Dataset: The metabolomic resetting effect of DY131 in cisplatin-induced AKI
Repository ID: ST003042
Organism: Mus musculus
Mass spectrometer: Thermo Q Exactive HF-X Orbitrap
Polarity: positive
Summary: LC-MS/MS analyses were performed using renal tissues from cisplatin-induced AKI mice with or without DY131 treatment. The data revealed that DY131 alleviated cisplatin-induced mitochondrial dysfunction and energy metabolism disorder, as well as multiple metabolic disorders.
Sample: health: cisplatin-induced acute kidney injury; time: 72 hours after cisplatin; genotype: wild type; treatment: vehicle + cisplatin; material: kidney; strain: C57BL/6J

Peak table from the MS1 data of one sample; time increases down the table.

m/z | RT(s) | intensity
266.2 | 468 | 3.8e4
302.2 | 468 | 2.8e4
419.3 | 468 | 2.4e4
294.0 | 468 | 2.0e4
311.1 | 468 | 1.9e4
447.1 | 469 | 2.3e5
324.1 | 469 | 2.2e5
419.2 | 469 | 8.7e4
256.3 | 469 | 4.5e4
427.0 | 469 | 3.4e4
322.1 | 470 | 3.4e5
339.1 | 470 | 1.1e5
108.1 | 470 | 6.3e4
328.2 | 470 | 3.6e4
379.1 | 470 | 2.5e4
242.2 | 470 | 2.3e4
298.1 | 470 | 1.8e4
197.1 | 470 | 1.4e4
237.1 | 471 | 4.2e5
270.1 | 471 | 2.4e5
143.1 | 471 | 2.2e5
456.8 | 471 | 8.7e4
286.0 | 471 | 8.3e4
230.1 | 471 | 6.0e4
313.0 | 471 | 5.6e4
291.1 | 471 | 4.8e4
457.3 | 471 | 4.5e4
213.1 | 471 | 2.6e4
284.1 | 472 | 2.7e5
341.0 | 472 | 1.3e5
214.1 | 472 | 7.7e4
344.1 | 472 | 5.6e4
315.1 | 472 | 5.2e4
263.1 | 472 | 4.6e4
280.0 | 472 | 4.1e4
309.2 | 472 | 1.8e4
522.2 | 472 | 1.5e4
83.1 | 473 | 2.4e5
194.1 | 473 | 9.4e4
480.2 | 473 | 5.2e4
209.2 | 473 | 4.9e4
505.2 | 473 | 1.6e4
486.1 | 474 | 1.5e5
469.1 | 474 | 5.1e4
159.1 | 474 | 4.0e4
499.1 | 474 | 2.7e4
191.0 | 474 | 1.5e4
176.0 | 475 | 6.9e4
663.1 | 475 | 4.0e4
398.1 | 476 | 1.2e5
356.1 | 476 | 1.0e5
815.1 | 476 | 3.3e4
295.1 | 476 | 2.9e4
281.0 | 477 | 3.9e4
260.0 | 477 | 2.3e4
653.1 | 477 | 2.1e4
274.1 | 478 | 2.6e5
631.1 | 478 | 1.4e5
376.1 | 478 | 9.0e4
427.1 | 478 | 7.6e4
299.1 | 478 | 7.2e4
372.1 | 478 | 5.6e4
337.1 | 478 | 3.1e4
198.1 | 478 | 3.0e4
390.1 | 478 | 2.9e4
319.1 | 478 | 1.5e4
305.1 | 479 | 2.8e5
296.0 | 479 | 3.3e4
483.0 | 479 | 2.7e4
373.9 | 479 | 2.3e4
135.1 | 479 | 1.2e4
478.1 | 480 | 1.3e5
242.0 | 480 | 1.1e5
201.0 | 480 | 2.7e4
177.1 | 480 | 2.3e4
482.2 | 480 | 2.1e4
317.0 | 480 | 1.9e4
291.1 | 481 | 3.3e5
253.1 | 481 | 1.5e5
304.1 | 481 | 7.5e4
679.1 | 481 | 6.5e4
256.3 | 481 | 6.1e4
450.0 | 481 | 5.5e4
119.1 | 481 | 3.0e4
188.1 | 481 | 2.4e4
117.1 | 481 | 1.5e4
380.1 | 482 | 3.1e5
484.1 | 482 | 5.0e4
178.1 | 482 | 2.2e4
362.1 | 483 | 1.9e5
80.0 | 483 | 4.8e4
368.0 | 483 | 3.7e4
219.1 | 483 | 3.2e4
191.1 | 483 | 2.1e4
364.1 | 483 | 3.8e5
346.1 | 483 | 3.3e5
155.0 | 483 | 1.9e5
327.1 | 483 | 1.6e5
260.1 | 483 | 1.4e5
387.1 | 483 | 1.3e5
